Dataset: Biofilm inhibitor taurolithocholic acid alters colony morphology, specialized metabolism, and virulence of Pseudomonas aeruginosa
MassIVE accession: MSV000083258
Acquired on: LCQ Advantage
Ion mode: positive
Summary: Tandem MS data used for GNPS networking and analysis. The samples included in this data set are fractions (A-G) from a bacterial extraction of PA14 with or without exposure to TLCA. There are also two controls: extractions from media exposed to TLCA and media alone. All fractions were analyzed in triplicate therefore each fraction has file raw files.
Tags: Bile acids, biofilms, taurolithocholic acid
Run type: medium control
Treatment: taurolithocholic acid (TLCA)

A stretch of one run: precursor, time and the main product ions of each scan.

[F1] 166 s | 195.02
mz[83.79]=11
mz[106.58]=7
mz[132.13]=16
mz[132.83]=9
mz[134.65]=8
mz[148.69]=8
mz[161.68]=21
mz[162.70]=100
mz[166.73]=26
mz[167.43]=11
mz[176.75]=35
mz[179.01]=9
mz[180.37]=90
mz[194.82]=10

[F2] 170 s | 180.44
mz[92.38]=9
mz[104.84]=12
mz[105.95]=5
mz[120.41]=4
mz[122.59]=13
mz[133.44]=5
mz[138.06]=10
mz[148.61]=21
mz[152.81]=6
mz[162.59]=100
mz[164.13]=10
mz[166.47]=9
mz[168.48]=13
mz[180.61]=27

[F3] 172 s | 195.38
mz[130.13]=9
mz[132.73]=28
mz[150.87]=4
mz[161.00]=3
mz[162.50]=62
mz[165.31]=18
mz[166.92]=53
mz[176.83]=86
mz[178.70]=24
mz[179.64]=23
mz[180.54]=100
mz[181.37]=8
mz[191.88]=9
mz[195.33]=15

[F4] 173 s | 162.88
mz[88.60]=18
mz[104.78]=27
mz[106.64]=93
mz[115.87]=12
mz[116.79]=29
mz[117.78]=9
mz[130.98]=27
mz[133.62]=16
mz[134.73]=28
mz[144.85]=42
mz[145.55]=11
mz[148.56]=21
mz[149.27]=34
mz[162.72]=100

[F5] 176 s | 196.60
mz[85.46]=2
mz[94.71]=4
mz[112.90]=13
mz[140.03]=5
mz[140.92]=3
mz[163.60]=96
mz[164.55]=12
mz[167.80]=3
mz[168.90]=11
mz[178.60]=9
mz[179.29]=4
mz[181.29]=100
mz[182.33]=13
mz[196.77]=34

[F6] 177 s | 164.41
mz[106.10]=4
mz[118.54]=11
mz[119.78]=17
mz[131.68]=43
mz[132.91]=54
mz[133.64]=64
mz[135.31]=9
mz[136.60]=11
mz[145.73]=9
mz[146.67]=19
mz[147.66]=7
mz[149.52]=100
mz[150.46]=19
mz[161.72]=10

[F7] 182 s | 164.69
mz[88.76]=16
mz[102.48]=16
mz[104.62]=27
mz[106.61]=17
mz[131.59]=47
mz[132.68]=100
mz[133.58]=41
mz[136.65]=20
mz[138.46]=15
mz[145.96]=11
mz[146.57]=28
mz[149.54]=81
mz[150.48]=68
mz[164.85]=66

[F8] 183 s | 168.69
mz[97.73]=7
mz[106.77]=7
mz[108.82]=46
mz[124.69]=6
mz[130.59]=11
mz[131.39]=9
mz[133.01]=18
mz[136.60]=36
mz[140.55]=18
mz[149.95]=47
mz[150.78]=100
mz[151.57]=15
mz[154.56]=20
mz[168.88]=34

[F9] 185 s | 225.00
mz[94.72]=6
mz[128.79]=9
mz[140.65]=4
mz[163.87]=7
mz[166.72]=3
mz[178.84]=22
mz[180.83]=100
mz[192.70]=9
mz[196.48]=17
mz[206.90]=31
mz[207.87]=4
mz[210.63]=6
mz[212.34]=16
mz[224.87]=16

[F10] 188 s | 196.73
mz[80.86]=4
mz[112.75]=30
mz[122.91]=13
mz[140.91]=7
mz[152.88]=10
mz[162.62]=3
mz[163.62]=100
mz[164.75]=29
mz[168.75]=27
mz[178.57]=39
mz[179.40]=6
mz[181.41]=55
mz[182.36]=20
mz[196.77]=35

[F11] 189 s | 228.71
mz[137.85]=10
mz[154.74]=6
mz[156.53]=8
mz[170.87]=8
mz[181.97]=5
mz[182.66]=18
mz[183.54]=4
mz[196.26]=3
mz[200.76]=23
mz[210.14]=20
mz[210.83]=100
mz[211.62]=19
mz[218.63]=14
mz[229.03]=8

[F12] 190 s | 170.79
mz[68.87]=7
mz[70.80]=6
mz[84.65]=22
mz[85.87]=11
mz[109.63]=12
mz[110.89]=9
mz[112.85]=17
mz[124.63]=26
mz[134.99]=6
mz[138.85]=37
mz[142.57]=8
mz[151.54]=7
mz[152.77]=100
mz[170.77]=19

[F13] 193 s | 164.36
mz[89.71]=8
mz[105.47]=7
mz[107.56]=18
mz[117.44]=7
mz[119.47]=14
mz[120.48]=10
mz[122.88]=8
mz[131.52]=23
mz[132.67]=26
mz[133.68]=55
mz[136.77]=25
mz[146.50]=27
mz[149.50]=100
mz[150.57]=39

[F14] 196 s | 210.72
mz[69.91]=4
mz[80.81]=12
mz[100.46]=7
mz[108.38]=12
mz[142.74]=5
mz[148.82]=100
mz[166.85]=37
mz[168.02]=5
mz[177.51]=6
mz[178.68]=3
mz[182.81]=29
mz[192.59]=24
mz[193.77]=11
mz[211.02]=35

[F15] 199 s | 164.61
mz[88.62]=46
mz[89.65]=19
mz[104.76]=31
mz[105.63]=5
mz[117.49]=5
mz[118.77]=4
mz[131.78]=9
mz[132.77]=41
mz[133.66]=65
mz[135.46]=4
mz[146.49]=8
mz[149.58]=100
mz[150.56]=87
mz[164.95]=38

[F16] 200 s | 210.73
mz[148.87]=100
mz[149.78]=10
mz[151.01]=8
mz[164.80]=7
mz[166.83]=42
mz[177.34]=5
mz[180.22]=11
mz[182.95]=11
mz[185.04]=10
mz[192.36]=39
mz[193.83]=9
mz[195.23]=4
mz[196.29]=12
mz[210.87]=5

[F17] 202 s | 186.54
mz[101.42]=8
mz[111.74]=11
mz[115.92]=10
mz[128.70]=7
mz[140.87]=4
mz[141.92]=16
mz[150.09]=12
mz[150.71]=8
mz[156.83]=3
mz[168.45]=100
mz[171.42]=28
mz[172.70]=18

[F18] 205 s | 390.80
mz[112.50]=4
mz[148.91]=100
mz[163.00]=1
mz[166.69]=47
mz[257.70]=1
mz[258.68]=2
mz[260.32]=17
mz[278.63]=62

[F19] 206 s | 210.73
mz[136.89]=5
mz[148.80]=100
mz[149.75]=8
mz[150.79]=6
mz[164.78]=6
mz[166.78]=16
mz[177.59]=4
mz[178.59]=5
mz[182.94]=12
mz[192.78]=39
mz[195.61]=4
mz[196.32]=5
mz[201.41]=5
mz[210.68]=8

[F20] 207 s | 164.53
mz[102.56]=22
mz[104.75]=7
mz[119.55]=14
mz[120.80]=6
mz[131.68]=29
mz[132.61]=24
mz[133.52]=27
mz[134.79]=4
mz[145.89]=10
mz[146.66]=12
mz[148.95]=11
mz[149.59]=100
mz[150.58]=29
mz[151.58]=4

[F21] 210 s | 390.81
mz[112.55]=6
mz[148.90]=100
mz[149.65]=1
mz[162.83]=2
mz[166.08]=5
mz[166.72]=52
mz[259.50]=2
mz[260.37]=15
mz[277.72]=3
mz[278.66]=77

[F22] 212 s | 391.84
mz[112.42]=4
mz[148.90]=100
mz[166.69]=48
mz[180.57]=2
mz[259.09]=3
mz[260.31]=19
mz[278.66]=80
mz[280.07]=1

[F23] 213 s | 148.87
mz[101.91]=4
mz[116.55]=100
mz[120.79]=17
mz[130.28]=14
mz[130.95]=27
mz[134.55]=57
mz[135.33]=15
mz[138.63]=8
mz[148.82]=34

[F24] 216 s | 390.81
mz[112.54]=5
mz[148.91]=100
mz[162.80]=2
mz[166.08]=5
mz[166.68]=46
mz[259.23]=2
mz[260.41]=15
mz[277.92]=2
mz[278.66]=57

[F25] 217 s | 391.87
mz[112.49]=5
mz[148.90]=100
mz[149.99]=1
mz[166.67]=52
mz[258.91]=2
mz[259.72]=2
mz[260.43]=22
mz[277.83]=2
mz[278.62]=76
mz[348.05]=1

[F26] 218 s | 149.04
mz[104.60]=4
mz[106.58]=7
mz[116.55]=98
mz[119.81]=10
mz[120.82]=10
mz[124.41]=4
mz[129.68]=14
mz[130.66]=33
mz[132.83]=12
mz[134.47]=100
mz[136.45]=14
mz[138.59]=3
mz[148.95]=67

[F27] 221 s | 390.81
mz[112.54]=3
mz[148.17]=1
mz[148.89]=100
mz[163.75]=1
mz[166.66]=43
mz[257.83]=1
mz[259.74]=4
mz[260.43]=18
mz[277.73]=3
mz[278.66]=67

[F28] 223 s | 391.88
mz[112.65]=4
mz[148.91]=100
mz[150.17]=2
mz[163.03]=2
mz[165.38]=1
mz[166.65]=48
mz[167.78]=2
mz[255.17]=1
mz[256.32]=2
mz[259.66]=7
mz[260.49]=16
mz[277.95]=3
mz[278.64]=72
mz[279.81]=4

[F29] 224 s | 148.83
mz[72.57]=7
mz[75.68]=5
mz[99.71]=8
mz[101.78]=10
mz[102.40]=5
mz[104.74]=12
mz[115.54]=10
mz[116.62]=100
mz[129.89]=41
mz[130.80]=31
mz[134.43]=86
mz[135.92]=10
mz[138.67]=8
mz[148.78]=17

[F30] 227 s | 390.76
mz[112.63]=2
mz[148.90]=100
mz[166.65]=49
mz[259.29]=4
mz[260.37]=15
mz[277.84]=3
mz[278.66]=67
